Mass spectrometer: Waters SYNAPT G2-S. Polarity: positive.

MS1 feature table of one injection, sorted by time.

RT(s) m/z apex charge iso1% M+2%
394 479.184 1.2e3 - - -
394 321.165 1.1e3 - - -
399 263.162 1.9e3 - - -
399 483.217 1.9e3 - - -
399 553.259 1.7e3 - - -
399 511.248 1.5e3 - - -
399 277.215 1.3e3 - - -
399 279.209 1.1e3 - - -
399 177.090 9.7e2 - - -
402 193.122 1.4e3 - - -
406 301.215 1.5e3 - - -
406 235.169 1.3e3 - - -
406 118.065 1.2e3 - - -
406 261.184 1.1e3 - - -
406 275.162 1.1e3 - - -
411 301.178 2.0e3 - - -
411 465.208 1.9e3 - - -
411 203.142 1.7e3 - - -
411 189.163 1.6e3 - - -
411 217.122 1.0e3 - - -
411 217.031 9.8e2 - - -
411 590.297 6.8e2 - - -
411 117.070 5.6e2 - - -
414 463.190 1.7e3 - - -
414 175.148 1.5e3 - - -
414 393.221 1.2e3 - - -
414 207.174 1.1e3 - - -
414 171.117 1.0e3 - - -
414 414.269 1.0e3 - - -
414 309.166 1.0e3 - - -
414 537.264 8.7e2 - - -
414 391.208 8.1e2 - - -
419 455.222 9.7e2 - - -
419 317.211 9.2e2 - - -
423 507.218 1.5e3 - - -
423 227.179 6.6e2 - - -
428 190.933 7.2e2 - - -
428 293.209 4.0e2 - - -
431 267.170 1.1e3 - - -
431 308.207 7.2e2 - - -
431 195.087 5.5e2 - - -
431 309.205 4.3e2 - - -
435 414.264 7.3e2 - - -
435 337.234 4.5e2 - - -
435 455.258 4.1e2 - - -
435 310.204 3.9e2 - - -
435 231.137 3.7e2 - - -
439 533.308 1.0e3 - - -
439 315.172 5.3e2 - - -
439 207.110 4.4e2 - - -
443 469.239 1.2e3 - - -
443 495.256 9.9e2 - - -
443 273.091 3.8e2 - - -
448 203.180 1.2e3 - - -
448 359.183 1.0e3 - - -
448 419.202 1.0e3 - - -
448 114.092 2.0e2 - - -
451 117.960 1.0e3 - - -
451 479.261 5.0e2 - - -
451 517.237 3.7e2 - - -
456 158.963 3.4e2 - - -
459 497.271 5.4e2 - - -
459 102.954 5.3e2 - - -
459 537.297 5.2e2 - - -
463 371.161 3.1e2 - - -
463 310.200 2.9e2 - - -
463 361.232 2.5e2 - - -
463 405.167 2.4e2 - - -
463 335.122 2.1e2 - - -
467 184.886 6.2e2 - - -
467 293.172 4.6e2 - - -
467 166.085 4.3e2 - - -
467 140.963 2.4e2 - - -
471 143.959 5.5e2 - - -
471 342.370 3.1e2 - - -
471 153.066 2.8e2 - - -
475 268.263 1.9e3 - - -
475 336.250 5.6e2 - - -
475 251.162 4.5e2 - - -
475 145.955 3.1e2 - - -
479 149.097 1.3e3 - - -
479 235.167 7.2e2 - - -
479 305.207 6.4e2 - - -
484 186.185 6.2e2 - - -
484 345.202 5.4e2 - - -
484 108.068 4.4e2 - - -
484 311.125 3.7e2 - - -
484 119.958 3.4e2 - - -
484 243.883 3.0e2 - - -
484 137.964 2.8e2 - - -
487 133.063 1.5e3 - - -
487 351.214 9.1e2 - - -
487 259.167 7.4e2 - - -
487 182.058 2.3e2 - - -
487 229.068 2.0e2 - - -
491 229.085 9.9e2 - - -
491 282.224 4.6e2 - - -
491 279.192 2.8e2 - - -
491 493.223 1.7e2 - - -
495 367.244 1.2e3 - - -
495 167.986 2.8e2 - - -
495 261.181 2.7e2 - - -
495 133.930 1.8e2 - - -
499 249.181 7.8e2 - - -
499 143.981 4.7e2 - - -
499 321.202 4.5e2 - - -
499 398.242 2.6e2 - - -
499 302.080 1.8e2 - - -
499 242.924 1.8e2 - - -
503 329.209 7.4e2 - - -
503 385.177 7.4e2 - - -
503 286.311 7.4e2 - - -
503 414.270 4.7e2 - - -
503 215.890 4.2e2 - - -
503 221.161 1.5e2 - - -
507 304.299 1.6e3 - - -
507 156.042 5.3e2 - - -
507 449.197 2.3e2 - - -
507 349.178 2.1e2 - - -
507 489.190 2.1e2 - - -
512 326.377 1.2e3 - - -
512 293.207 7.4e2 - - -
512 282.279 5.4e2 - - -
512 133.975 5.0e2 - - -
512 161.095 4.8e2 - - -
512 235.206 4.5e2 - - -
512 365.228 3.9e2 - - -
512 176.118 2.5e2 - - -
515 263.197 1.1e3 - - -
515 132.056 4.4e2 - - -
515 140.990 4.3e2 - - -
515 172.153 3.4e2 - - -
515 182.961 2.4e2 - - -
515 351.251 1.8e2 - - -
518 100.510 8.8e2 - - -
518 351.192 8.3e2 - - -
518 163.075 6.2e2 - - -
523 395.237 1.3e3 - - -
523 430.387 8.8e2 - - -
523 165.991 6.9e2 - - -
523 329.205 6.0e2 - - -
523 383.307 5.1e2 - - -
523 116.972 3.6e2 - - -
527 124.964 1.7e3 - - -
527 279.192 1.5e3 - - -
527 361.235 1.3e3 - - -
527 379.244 1.1e3 - - -
527 219.174 7.0e2 - - -
527 140.994 5.4e2 - - -
527 174.089 5.3e2 - - -
531 149.023 1.5e3 - - -
531 639.375 1.2e3 - - -
531 277.213 1.1e3 - - -
531 126.960 7.9e2 - - -
531 508.383 6.1e2 - - -
531 319.224 3.7e2 - - -
531 284.814 3.7e2 - - -
531 215.888 2.5e2 - - -
531 121.039 2.5e2 - - -
531 441.222 2.5e2 - - -
535 349.233 5.0e2 - - -
535 148.112 2.2e2 - - -
540 295.186 4.6e2 - - -
543 345.237 1.4e3 - - -
543 343.222 7.5e2 - - -
543 247.242 5.9e2 - - -
543 399.242 3.1e2 - - -
547 550.428 2.0e3 1 36 -
547 391.222 1.7e3 - - -
547 665.291 1.9e2 - - -
551 282.278 1.6e3 - - -
551 379.223 1.4e3 - - -
551 399.213 1.1e3 - - -
551 575.409 3.7e2 - - -
555 313.234 1.5e3 - - -
555 619.436 5.0e2 - - -
555 307.183 3.4e2 - - -
555 621.272 3.0e2 - - -
560 305.245 1.2e3 - - -
560 677.474 1.1e3 - - -
560 536.161 9.8e2 1 38 -
560 399.270 8.1e2 - - -
560 489.315 4.7e2 - - -
560 423.276 4.4e2 - - -
560 250.178 4.2e2 - - -
560 221.115 4.2e2 - - -
560 339.158 3.7e2 - - -
560 134.069 3.5e2 - - -
560 255.059 3.2e2 - - -
560 199.094 2.1e2 - - -
563 374.303 1.4e3 - - -
563 557.091 1.2e3 1 31 39
563 517.368 8.2e2 - - -
563 581.327 7.2e2 - - -
563 151.097 6.8e2 - - -
563 367.243 6.5e2 - - -
563 242.847 5.2e2 - - -
563 443.295 3.9e2 - - -
563 263.238 2.8e2 - - -
563 346.787 2.6e2 - - -
568 429.316 1.1e3 - - -
568 220.111 8.2e2 - - -
568 236.167 7.8e2 - - -
568 321.239 7.3e2 - - -
568 307.223 6.3e2 - - -
568 141.067 5.0e2 - - -
568 251.124 4.7e2 - - -
568 153.067 4.4e2 - - -
568 156.079 2.8e2 - - -
571 327.099 1.2e3 - - -
571 735.515 1.1e3 - - -
571 441.295 9.3e2 - - -
571 595.340 8.4e2 - - -
571 138.055 8.0e2 - - -
571 258.279 7.3e2 - - -
571 319.259 6.3e2 - - -
571 664.512 5.7e2 - - -
571 104.071 5.2e2 - - -
571 351.251 4.3e2 - - -
571 359.105 3.7e2 - - -
571 691.503 3.3e2 - - -
571 190.110 2.9e2 - - -
575 371.254 1.8e3 - - -
575 427.301 1.5e3 - - -
575 373.234 1.3e3 - - -
575 383.275 1.3e3 - - -
575 405.171 8.7e2 - - -
575 343.131 8.1e2 - - -
575 663.462 6.8e2 - - -
575 373.226 5.8e2 - - -
575 343.073 5.2e2 - - -
575 329.229 4.9e2 - - -
575 398.238 4.1e2 - - -
575 377.176 3.6e2 - - -
575 143.959 3.4e2 - - -
575 163.123 3.4e2 - - -
575 338.107 2.8e2 - - -
575 262.113 2.7e2 - - -
580 252.875 1.0e3 - - -
580 185.114 7.7e2 - - -
580 350.254 6.7e2 - - -
580 226.158 6.7e2 - - -
580 239.089 6.6e2 - - -
580 449.196 5.4e2 - - -
580 577.245 5.0e2 - - -
580 339.249 4.5e2 - - -
580 351.153 4.5e2 - - -
580 333.275 4.3e2 - - -
580 359.201 4.0e2 - - -
580 258.821 3.9e2 - - -
580 540.797 3.7e2 - - -
580 347.130 3.6e2 - - -
580 194.129 3.1e2 - - -
580 258.139 3.1e2 - - -
583 270.278 1.8e3 - - -
583 256.262 1.0e3 - - -
583 481.311 8.8e2 - - -
583 413.285 6.7e2 - - -
583 177.113 4.5e2 - - -
583 360.361 4.4e2 - - -
583 227.124 4.0e2 - - -
583 128.954 3.8e2 - - -
583 257.098 3.7e2 - - -
588 282.221 1.3e3 - - -
588 375.214 1.3e3 - - -
588 337.103 1.3e3 - - -
588 216.836 8.6e2 - - -
588 282.280 7.1e2 - - -
588 245.134 5.3e2 - - -
588 382.314 5.1e2 - - -
588 404.824 3.7e2 - - -
588 136.048 3.7e2 - - -
588 684.199 3.2e2 - - -
588 167.080 3.1e2 - - -
588 307.189 2.6e2 - - -
592 361.145 1.6e3 - - -
592 341.245 1.3e3 - - -
592 233.077 1.1e3 - - -
592 268.849 9.6e2 - - -
592 623.371 5.7e2 - - -
592 284.822 4.6e2 - - -
592 608.782 3.4e2 - - -
592 493.223 2.9e2 - - -
592 391.154 2.2e2 - - -
596 114.066 1.0e3 - - -
596 501.371 9.4e2 - - -
596 350.268 5.6e2 - - -
596 125.070 5.4e2 - - -
596 402.356 4.7e2 - - -
596 273.131 3.9e2 - - -
596 152.022 3.8e2 - - -
596 232.810 3.6e2 - - -
596 291.155 2.8e2 - - -
600 637.387 6.9e2 - - -
600 320.863 6.9e2 - - -
600 293.172 4.4e2 - - -
600 368.775 3.7e2 - - -
600 831.679 3.1e2 - - -
600 192.138 3.0e2 - - -
603 224.029 8.3e2 - - -
603 336.836 7.6e2 - - -
603 676.769 3.5e2 - - -
603 362.148 3.3e2 - - -
603 164.143 3.2e2 - - -
603 624.752 2.8e2 - - -
603 182.190 2.8e2 - - -
608 466.318 1.5e3 - - -
608 125.107 1.5e3 - - -
608 152.118 7.2e2 - - -
608 229.104 5.4e2 - - -
608 786.816 5.0e2 - - -
608 489.191 4.4e2 - - -
608 137.071 3.8e2 - - -
608 114.091 3.4e2 - - -
608 398.244 2.6e2 - - -
608 668.618 2.5e2 - - -
611 261.109 1.6e3 - - -
611 199.180 1.3e3 - - -
611 375.212 1.2e3 - - -
611 420.882 6.6e2 - - -
611 352.809 6.6e2 - - -
611 136.021 6.2e2 - - -
611 719.519 5.0e2 - - -
611 250.175 4.5e2 - - -
611 455.331 4.3e2 - - -
611 201.862 3.5e2 - - -
611 307.186 3.4e2 - - -
611 284.329 3.3e2 - - -
611 828.804 2.8e2 - - -
611 255.057 2.8e2 - - -
611 144.927 2.8e2 - - -
611 556.772 2.8e2 - - -
611 726.775 2.4e2 - - -
616 271.151 1.1e3 - - -
616 734.812 5.6e2 - - -
616 385.293 5.0e2 - - -
616 329.192 4.3e2 - - -
616 427.208 4.0e2 - - -
616 168.113 3.9e2 - - -
616 472.811 3.8e2 - - -
616 218.920 3.5e2 - - -
616 438.856 3.5e2 - - -
616 352.802 3.3e2 - - -
616 515.390 3.1e2 - - -
616 165.048 3.1e2 - - -
616 114.893 2.6e2 - - -
616 175.086 2.3e2 - - -
620 471.363 1.6e3 - - -
620 566.886 7.6e2 - - -
620 207.110 6.7e2 - - -
620 189.052 4.7e2 - - -
620 343.128 4.6e2 - - -
620 702.856 4.3e2 - - -
620 333.334 4.3e2 - - -
620 251.124 4.0e2 - - -
620 388.850 3.8e2 - - -
620 280.097 3.7e2 - - -
620 138.091 3.6e2 - - -
620 640.824 3.5e2 - - -
620 150.091 3.5e2 - - -
620 277.103 3.2e2 - - -
620 708.807 3.1e2 - - -
620 705.131 3.1e2 - - -
620 373.221 3.0e2 - - -
620 221.074 3.0e2 - - -
620 443.311 2.6e2 - - -
620 225.110 2.4e2 - - -
620 277.177 2.4e2 - - -
624 187.126 1.4e3 - - -
624 301.161 1.1e3 - - -
624 650.848 7.8e2 - - -
624 175.132 6.2e2 - - -
624 456.836 4.3e2 - - -
624 151.086 4.2e2 - - -
624 465.171 4.2e2 - - -
624 838.831 3.3e2 - - -
624 454.828 3.1e2 - - -
624 166.085 2.4e2 - - -
624 126.091 2.4e2 - - -
624 192.149 2.2e2 - - -
628 301.074 1.7e3 - - -
628 315.177 1.0e3 - - -
628 215.089 7.7e2 - - -
628 201.110 5.7e2 - - -
628 167.118 4.1e2 - - -
628 194.129 3.7e2 - - -
628 259.151 3.4e2 - - -
628 422.880 3.3e2 - - -
628 557.093 3.3e2 - - -
628 299.108 2.7e2 - - -
628 612.178 2.7e2 - - -
631 261.130 1.3e3 - - -
631 135.003 8.1e2 - - -
631 781.147 4.7e2 - - -
631 759.218 4.6e2 - - -
631 614.811 4.5e2 - - -
631 750.780 3.9e2 - - -
631 250.179 3.9e2 - - -
631 156.080 3.8e2 - - -
631 421.235 3.5e2 - - -
